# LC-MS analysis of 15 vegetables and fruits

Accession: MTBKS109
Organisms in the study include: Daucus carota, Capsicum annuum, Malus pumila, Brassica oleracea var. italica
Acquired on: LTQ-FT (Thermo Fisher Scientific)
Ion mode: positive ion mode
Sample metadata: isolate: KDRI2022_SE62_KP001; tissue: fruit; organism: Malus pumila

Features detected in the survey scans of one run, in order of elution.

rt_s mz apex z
3557 224.011 8.4e3 -
3571 748.643 2.3e4 -
3574 383.258 8.5e3 -
3582 271.188 8.0e3 -
3586 371.220 6.2e3 -
3590 613.692 1.5e4 -
3590 1124.107 1.1e4 -
3593 612.646 2.8e4 -
3596 740.527 1.1e4 -
3600 675.748 3.5e4 -
3605 199.988 5.9e3 -
3609 199.029 7.2e3 -
3618 839.169 1.1e4 -
3621 266.232 8.4e3 -
3634 385.179 5.6e3 -
3643 673.222 3.4e4 -
3658 964.824 2.1e4 -
3658 397.236 1.3e4 -
3658 376.284 9.6e3 -
3667 967.424 1.6e4 -
3667 250.210 8.7e3 -
3670 670.710 1.3e4 -
3673 750.204 3.0e4 -
3677 415.231 1.2e4 -
3684 843.097 2.6e4 -
3684 751.772 1.1e4 -
3693 383.259 1.1e4 -
3693 414.046 7.5e3 -
3697 962.252 1.6e4 -
3705 392.283 1.0e4 -
3714 435.198 1.9e4 -
3714 395.221 1.1e4 -
3726 1105.756 9.9e3 -
3730 846.075 1.3e4 -
3744 740.518 1.5e4 -
3748 967.427 1.4e4 -
3748 371.222 6.2e3 -
3753 226.180 2.2e4 -
3753 266.173 2.2e4 -
3753 345.282 7.7e3 -
3760 959.674 1.5e4 -
3764 397.236 1.4e4 -
3764 413.233 7.5e3 -
3764 325.213 6.3e3 -
3769 847.061 1.1e4 -
3773 750.205 2.9e4 -
3773 397.185 5.5e3 -
3789 962.237 1.9e4 -
3789 199.987 7.4e3 -
3798 846.069 1.2e4 -
3798 239.211 8.4e3 -
3802 747.090 2.5e4 -
3802 562.069 9.2e3 -
3802 344.268 5.8e3 -
3805 392.283 6.2e3 -
3810 383.258 1.0e4 -
3828 411.197 6.3e3 -
3831 670.710 1.1e4 -
3831 382.246 7.0e3 -
3836 959.684 1.6e4 -
3840 671.964 2.4e4 -
3840 414.043 8.8e3 -
3844 959.696 1.3e4 -
3848 1124.112 1.1e4 -
3852 847.069 1.4e4 -
3865 962.249 1.8e4 -
3865 184.090 7.3e3 -
3869 368.599 1.2e4 -
3869 845.083 1.1e4 -
3869 413.232 7.0e3 -
3872 537.267 3.2e4 -
3872 843.096 2.7e4 -
3872 383.244 1.8e4 -
3878 613.692 1.9e4 -
3878 325.211 5.3e3 -
3882 674.484 2.4e4 -
3882 967.425 1.6e4 -
3887 959.675 1.6e4 -
3887 839.169 1.1e4 -
3895 392.282 8.8e3 -
3895 246.134 7.0e3 -
3900 614.741 3.5e4 -
3904 196.017 9.4e3 -
3921 562.954 1.3e4 -
3925 271.188 9.6e3 -
3930 230.248 2.8e4 -
3930 959.684 1.7e4 -
3934 847.061 1.2e4 -
3934 373.239 8.8e3 -
3939 396.220 7.4e3 -
3943 385.177 1.2e4 -
3947 343.296 2.5e4 -
3960 562.950 1.2e4 -
3964 967.411 1.9e4 -
3985 441.210 2.0e4 -
3985 414.044 7.5e3 -
3996 401.173 1.0e4 -
4001 357.245 1.6e4 -
4001 369.187 7.1e3 -
4005 749.423 9.2e3 -
